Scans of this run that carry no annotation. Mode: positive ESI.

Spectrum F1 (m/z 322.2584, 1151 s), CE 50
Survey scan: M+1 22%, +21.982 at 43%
(166.024,0.867)  (162.124,0.917)  (92.808,0.957)  (77.798,1.000)

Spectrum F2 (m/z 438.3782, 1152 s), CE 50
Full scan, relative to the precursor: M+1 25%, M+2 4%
(311.751,0.861)  (287.076,1.000)  (268.531,0.875)  (247.635,0.894)  (66.730,0.934)

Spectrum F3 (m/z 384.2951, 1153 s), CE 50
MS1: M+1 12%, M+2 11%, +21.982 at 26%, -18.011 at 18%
(291.780,0.708)  (126.122,0.706)  (59.049,1.000)  (52.903,0.647)

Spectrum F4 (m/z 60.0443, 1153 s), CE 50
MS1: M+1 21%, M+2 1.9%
(60.044,1.000)  (43.018,0.306)  (42.034,0.010)

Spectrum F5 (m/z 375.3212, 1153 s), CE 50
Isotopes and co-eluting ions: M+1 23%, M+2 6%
(333.296,1.000)  (170.539,0.900)  (144.679,0.800)  (99.505,0.957)  (88.290,0.853)  (71.935,0.997)  (65.344,0.932)  (53.729,0.845)

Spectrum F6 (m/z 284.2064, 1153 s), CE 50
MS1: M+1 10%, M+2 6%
(94.743,1.000)  (86.624,0.839)  (82.517,0.982)  (75.476,0.887)

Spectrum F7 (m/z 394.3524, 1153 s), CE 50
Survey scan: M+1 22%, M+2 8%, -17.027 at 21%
(185.877,0.708)  (115.491,1.000)

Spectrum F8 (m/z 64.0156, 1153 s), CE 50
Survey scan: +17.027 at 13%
(60.233,1.000)

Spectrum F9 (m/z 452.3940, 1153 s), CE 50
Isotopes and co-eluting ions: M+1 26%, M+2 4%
(334.097,0.921)  (162.922,0.789)  (91.127,0.902)  (89.060,1.000)

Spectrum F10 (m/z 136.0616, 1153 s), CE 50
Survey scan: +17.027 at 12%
(136.062,1.000)  (62.930,0.094)

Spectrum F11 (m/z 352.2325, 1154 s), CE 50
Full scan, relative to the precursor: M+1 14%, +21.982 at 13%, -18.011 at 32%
(161.173,0.804)  (113.689,0.859)  (110.777,0.959)  (77.935,0.832)  (58.496,0.966)  (56.390,1.000)  (52.226,0.926)

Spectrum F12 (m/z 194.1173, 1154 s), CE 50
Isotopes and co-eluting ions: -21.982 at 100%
(194.118,0.602)  (135.044,1.000)  (116.068,0.148)  (107.049,0.193)  (58.065,0.203)

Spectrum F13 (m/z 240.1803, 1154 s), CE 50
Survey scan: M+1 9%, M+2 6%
(220.708,1.000)  (72.852,0.861)

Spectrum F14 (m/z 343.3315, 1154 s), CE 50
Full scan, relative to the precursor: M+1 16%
(322.661,0.803)  (185.520,0.784)  (155.904,0.811)  (134.211,0.779)  (77.576,1.000)

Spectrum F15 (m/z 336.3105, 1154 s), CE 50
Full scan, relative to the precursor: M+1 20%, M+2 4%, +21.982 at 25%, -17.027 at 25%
(199.336,0.895)  (131.964,1.000)  (60.144,0.827)  (55.084,0.771)

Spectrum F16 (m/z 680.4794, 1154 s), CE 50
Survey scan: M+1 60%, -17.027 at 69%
(165.996,0.880)  (150.815,0.891)  (143.336,0.925)  (117.392,0.849)  (110.804,1.000)

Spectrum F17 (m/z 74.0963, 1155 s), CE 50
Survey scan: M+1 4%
(74.096,1.000)  (46.065,0.104)

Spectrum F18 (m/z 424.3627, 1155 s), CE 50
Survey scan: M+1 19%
(159.081,0.955)  (108.586,0.988)  (51.704,1.000)

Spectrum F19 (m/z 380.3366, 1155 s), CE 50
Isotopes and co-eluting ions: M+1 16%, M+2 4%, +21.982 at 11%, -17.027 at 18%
(354.100,0.953)  (247.010,0.962)  (89.060,1.000)  (50.956,0.893)

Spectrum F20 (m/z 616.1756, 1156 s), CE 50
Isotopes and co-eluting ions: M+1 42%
(616.176,1.000)  (557.162,0.649)  (543.154,0.042)  (498.149,0.825)  (497.141,0.577)  (483.129,0.173)  (482.119,0.076)  (481.109,0.060)  (180.221,0.050)  (151.185,0.048)  (137.028,0.056)  (72.919,0.047)

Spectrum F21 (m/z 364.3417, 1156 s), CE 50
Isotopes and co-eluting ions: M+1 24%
(247.454,0.785)  (236.633,0.746)  (228.428,0.765)  (174.680,1.000)  (130.702,0.827)  (122.660,0.830)  (87.319,0.787)  (85.973,0.845)  (77.873,0.702)  (76.130,0.771)  (52.447,0.811)

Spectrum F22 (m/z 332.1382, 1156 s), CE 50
(240.268,0.260)  (91.054,1.000)  (58.065,0.402)

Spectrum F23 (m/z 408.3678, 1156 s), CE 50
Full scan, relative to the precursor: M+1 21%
(250.601,0.985)  (184.258,0.823)  (131.403,0.791)  (120.068,0.787)  (95.029,0.955)  (89.060,1.000)  (57.745,0.771)

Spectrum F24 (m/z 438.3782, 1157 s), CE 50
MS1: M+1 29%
(406.178,0.717)  (380.352,0.788)  (287.761,0.669)  (116.836,0.710)  (89.060,1.000)

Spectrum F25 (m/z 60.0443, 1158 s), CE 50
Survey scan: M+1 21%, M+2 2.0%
(60.044,1.000)  (43.018,0.323)  (42.034,0.012)

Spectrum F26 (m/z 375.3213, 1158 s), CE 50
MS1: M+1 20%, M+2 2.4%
(357.827,1.000)  (190.905,0.844)  (180.830,0.889)  (117.877,0.967)

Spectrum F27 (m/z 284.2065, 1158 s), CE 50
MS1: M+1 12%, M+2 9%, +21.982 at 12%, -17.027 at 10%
(252.599,1.000)  (169.112,0.740)  (155.262,0.772)  (111.253,0.801)  (84.448,0.912)  (61.031,0.725)

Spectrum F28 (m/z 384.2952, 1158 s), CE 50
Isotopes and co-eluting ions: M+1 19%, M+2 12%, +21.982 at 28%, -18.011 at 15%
(278.877,0.765)  (252.021,0.711)  (100.465,0.714)  (69.162,0.785)  (59.049,1.000)  (55.163,0.686)

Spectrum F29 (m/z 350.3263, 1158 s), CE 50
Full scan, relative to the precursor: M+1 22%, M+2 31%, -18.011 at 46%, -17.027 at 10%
(343.468,0.974)  (272.634,0.857)  (208.260,1.000)  (101.037,0.885)

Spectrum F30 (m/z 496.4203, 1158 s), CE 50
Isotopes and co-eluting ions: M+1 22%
(141.136,0.556)  (125.628,0.595)  (89.060,1.000)

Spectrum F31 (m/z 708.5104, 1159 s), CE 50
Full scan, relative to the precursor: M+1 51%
(607.394,0.402)  (551.329,0.956)  (495.267,1.000)  (439.204,0.570)  (431.440,0.068)  (383.140,0.434)  (327.077,0.756)  (257.323,0.075)  (251.047,0.190)

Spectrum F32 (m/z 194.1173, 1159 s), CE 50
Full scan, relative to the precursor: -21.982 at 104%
(194.118,0.648)  (135.044,1.000)  (107.049,0.304)  (58.065,0.332)

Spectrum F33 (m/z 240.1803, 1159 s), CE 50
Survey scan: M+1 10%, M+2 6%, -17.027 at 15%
(191.696,0.903)  (138.213,1.000)  (135.196,0.871)

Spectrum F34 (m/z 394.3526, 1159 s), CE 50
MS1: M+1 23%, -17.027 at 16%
(270.082,0.821)  (165.883,0.869)  (132.093,1.000)  (121.107,0.820)  (121.067,0.895)

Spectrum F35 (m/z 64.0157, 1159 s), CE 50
(64.015,0.796)  (60.399,0.841)  (58.773,0.871)  (56.062,1.000)  (55.851,0.816)  (55.315,0.804)  (54.909,0.843)  (51.797,0.776)  (51.273,0.856)  (50.989,0.972)  (50.202,0.812)  (49.615,0.781)  (48.602,0.771)  (46.222,0.795)  (44.427,0.861)  (42.851,0.805)  (40.666,0.920)  (40.198,0.814)

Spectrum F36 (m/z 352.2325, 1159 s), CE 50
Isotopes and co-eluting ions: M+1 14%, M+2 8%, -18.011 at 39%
(221.517,0.757)  (110.400,0.670)  (102.350,0.657)  (83.062,0.621)  (75.359,1.000)  (56.209,0.758)  (52.588,0.733)

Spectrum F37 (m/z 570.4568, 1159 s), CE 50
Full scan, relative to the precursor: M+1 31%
(428.272,0.854)  (297.112,0.860)  (199.791,0.971)  (138.903,1.000)  (99.087,0.862)

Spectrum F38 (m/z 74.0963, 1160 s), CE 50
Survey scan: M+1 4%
(74.096,1.000)  (46.065,0.114)

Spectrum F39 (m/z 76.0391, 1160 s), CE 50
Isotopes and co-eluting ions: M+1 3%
(76.039,1.000)  (50.798,0.459)

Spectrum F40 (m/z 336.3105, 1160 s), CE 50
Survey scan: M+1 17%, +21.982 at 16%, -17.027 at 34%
(232.367,1.000)  (178.381,0.970)  (144.288,0.902)  (124.670,0.857)  (100.400,0.801)  (69.302,0.770)  (66.076,0.759)  (65.745,0.818)  (61.717,0.755)  (52.971,0.884)

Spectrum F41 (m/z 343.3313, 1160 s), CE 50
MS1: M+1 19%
(337.598,1.000)  (107.499,0.967)  (83.332,0.731)  (52.731,0.770)

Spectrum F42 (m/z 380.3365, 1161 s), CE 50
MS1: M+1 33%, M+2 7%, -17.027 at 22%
(228.767,0.938)  (182.792,0.940)  (178.417,0.952)  (167.373,0.991)  (159.088,0.888)  (94.642,0.876)  (56.436,1.000)  (54.422,0.817)

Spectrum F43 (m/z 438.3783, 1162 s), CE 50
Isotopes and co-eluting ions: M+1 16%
(247.416,0.597)  (134.395,0.660)  (89.059,1.000)  (61.519,0.658)

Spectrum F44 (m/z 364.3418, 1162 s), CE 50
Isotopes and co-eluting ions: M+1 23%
(172.584,1.000)  (95.890,0.857)  (75.162,0.889)  (61.283,0.888)  (50.541,0.940)

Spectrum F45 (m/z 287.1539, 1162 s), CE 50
(225.287,0.156)  (180.080,0.607)  (177.067,1.000)  (97.005,0.433)  (78.935,0.184)

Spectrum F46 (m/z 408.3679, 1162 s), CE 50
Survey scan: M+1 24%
(288.264,0.910)  (210.374,0.893)  (103.527,1.000)  (75.613,0.914)  (71.665,0.785)  (69.058,0.812)

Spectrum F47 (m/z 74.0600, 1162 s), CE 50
(74.060,0.049)  (46.065,1.000)

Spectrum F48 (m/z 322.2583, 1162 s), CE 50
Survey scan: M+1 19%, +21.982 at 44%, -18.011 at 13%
(204.074,0.886)  (70.562,1.000)  (62.650,0.953)

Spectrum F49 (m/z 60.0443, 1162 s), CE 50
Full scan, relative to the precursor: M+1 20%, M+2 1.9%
(60.044,1.000)  (43.018,0.334)

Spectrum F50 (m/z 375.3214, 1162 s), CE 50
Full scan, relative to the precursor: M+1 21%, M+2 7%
(232.548,0.993)  (183.730,0.946)  (113.945,1.000)  (66.154,0.986)

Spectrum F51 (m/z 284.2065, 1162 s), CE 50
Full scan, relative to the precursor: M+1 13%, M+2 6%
(229.713,0.925)  (186.161,0.890)  (177.540,1.000)  (155.285,0.822)  (143.847,0.882)  (139.919,0.928)  (102.200,0.843)  (69.382,0.947)

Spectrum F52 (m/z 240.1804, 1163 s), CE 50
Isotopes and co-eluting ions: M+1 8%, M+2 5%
(142.553,1.000)  (139.861,0.866)  (137.549,0.931)  (94.300,0.886)

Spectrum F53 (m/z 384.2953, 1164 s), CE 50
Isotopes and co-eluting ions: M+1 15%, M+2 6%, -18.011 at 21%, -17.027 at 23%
(97.358,0.914)  (72.212,1.000)  (60.992,0.913)

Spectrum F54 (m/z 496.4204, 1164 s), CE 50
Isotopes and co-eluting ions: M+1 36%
(255.557,1.000)  (158.215,0.875)  (129.750,0.922)  (109.359,0.926)

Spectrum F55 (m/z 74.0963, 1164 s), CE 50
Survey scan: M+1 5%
(74.096,1.000)  (46.065,0.097)

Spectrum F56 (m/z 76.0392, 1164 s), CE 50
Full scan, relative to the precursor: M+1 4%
(76.039,1.000)

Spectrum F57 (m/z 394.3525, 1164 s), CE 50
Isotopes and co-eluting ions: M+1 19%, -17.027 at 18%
(162.383,0.757)  (137.527,0.790)  (112.903,0.848)  (104.963,1.000)  (101.647,0.710)  (82.966,0.655)  (80.466,0.652)

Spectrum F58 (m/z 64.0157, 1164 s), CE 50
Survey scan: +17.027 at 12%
(53.526,1.000)  (48.445,0.882)

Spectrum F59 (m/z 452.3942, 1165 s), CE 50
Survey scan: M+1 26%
(401.970,0.796)  (337.780,0.769)  (305.337,0.808)  (246.172,1.000)  (242.023,0.733)  (89.060,0.915)  (70.941,0.766)  (60.921,0.755)

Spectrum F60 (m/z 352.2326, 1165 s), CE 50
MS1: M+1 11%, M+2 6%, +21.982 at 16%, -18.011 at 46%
(284.973,1.000)  (252.942,0.888)  (242.275,0.926)  (240.959,0.911)  (235.112,0.965)  (136.130,0.897)

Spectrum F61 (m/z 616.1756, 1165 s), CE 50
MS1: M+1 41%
(616.177,1.000)  (557.161,0.943)  (498.236,0.071)  (498.150,0.880)  (497.141,0.499)  (483.125,0.173)  (468.101,0.131)  (467.095,0.082)  (148.841,0.063)  (72.039,0.054)

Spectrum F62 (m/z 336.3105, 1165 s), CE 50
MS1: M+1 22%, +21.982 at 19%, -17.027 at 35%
(254.653,0.875)  (117.553,0.933)  (95.004,0.890)  (85.831,0.877)  (65.389,1.000)  (57.075,0.919)  (52.039,0.928)

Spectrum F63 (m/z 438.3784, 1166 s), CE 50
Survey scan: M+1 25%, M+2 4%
(402.820,0.451)  (173.572,0.425)  (156.243,0.443)  (124.983,0.406)  (100.563,0.412)  (89.060,1.000)

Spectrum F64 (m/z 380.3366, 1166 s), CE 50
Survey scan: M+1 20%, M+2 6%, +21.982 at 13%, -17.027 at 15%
(284.531,0.909)  (198.594,1.000)  (156.014,0.909)  (99.732,0.881)  (73.873,0.873)

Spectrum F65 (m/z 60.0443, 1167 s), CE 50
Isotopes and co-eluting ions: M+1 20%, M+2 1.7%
(60.044,1.000)  (43.018,0.324)  (42.034,0.012)

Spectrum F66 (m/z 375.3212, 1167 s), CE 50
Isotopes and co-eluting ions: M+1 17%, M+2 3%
(343.738,0.971)  (320.844,0.933)  (267.939,1.000)  (55.930,0.850)

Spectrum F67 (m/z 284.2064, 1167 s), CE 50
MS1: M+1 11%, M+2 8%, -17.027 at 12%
(244.665,0.762)  (227.061,0.823)  (135.533,0.849)  (116.109,0.807)  (81.078,1.000)  (60.604,0.780)

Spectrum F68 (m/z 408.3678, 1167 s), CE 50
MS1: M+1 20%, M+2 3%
(235.270,0.967)  (195.035,0.842)  (127.127,0.870)  (115.341,0.934)  (100.228,0.776)  (94.228,0.864)  (88.513,1.000)  (86.405,0.745)  (84.792,0.807)  (62.762,0.825)  (55.144,0.840)

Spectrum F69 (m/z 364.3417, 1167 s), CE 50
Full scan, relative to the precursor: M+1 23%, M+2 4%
(198.103,1.000)  (160.184,0.888)  (85.000,0.969)  (78.074,0.817)  (76.031,0.980)

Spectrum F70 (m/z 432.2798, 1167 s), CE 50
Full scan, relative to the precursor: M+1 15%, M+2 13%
(289.577,1.000)  (209.335,0.954)  (114.154,0.978)  (85.657,0.881)

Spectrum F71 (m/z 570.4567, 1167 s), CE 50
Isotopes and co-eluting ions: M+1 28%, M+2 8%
(250.871,0.670)  (141.119,0.621)  (123.888,0.861)  (89.060,1.000)

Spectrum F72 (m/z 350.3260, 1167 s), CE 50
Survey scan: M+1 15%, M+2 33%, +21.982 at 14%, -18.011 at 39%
(205.623,0.962)  (105.116,1.000)  (81.112,0.817)  (68.676,0.946)

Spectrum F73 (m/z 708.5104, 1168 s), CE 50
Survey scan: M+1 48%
(663.459,0.090)  (607.391,0.314)  (551.329,0.782)  (499.603,0.069)  (495.266,1.000)  (439.204,0.600)  (383.140,0.658)  (327.078,0.744)  (251.048,0.156)  (175.183,0.069)  (171.046,0.076)

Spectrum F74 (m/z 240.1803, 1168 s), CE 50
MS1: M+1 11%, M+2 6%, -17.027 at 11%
(169.518,0.961)  (153.616,0.792)  (118.146,0.790)  (63.789,0.875)  (53.739,0.834)  (50.917,1.000)  (50.861,0.867)

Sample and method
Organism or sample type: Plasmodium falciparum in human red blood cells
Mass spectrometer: Thermo Orbitrap Exploris 240
Treatment: vehicle (DMSO)
Time: 12 h
Strain: PfD7-GFP
Material: red blood cells
Health: infected
Sample: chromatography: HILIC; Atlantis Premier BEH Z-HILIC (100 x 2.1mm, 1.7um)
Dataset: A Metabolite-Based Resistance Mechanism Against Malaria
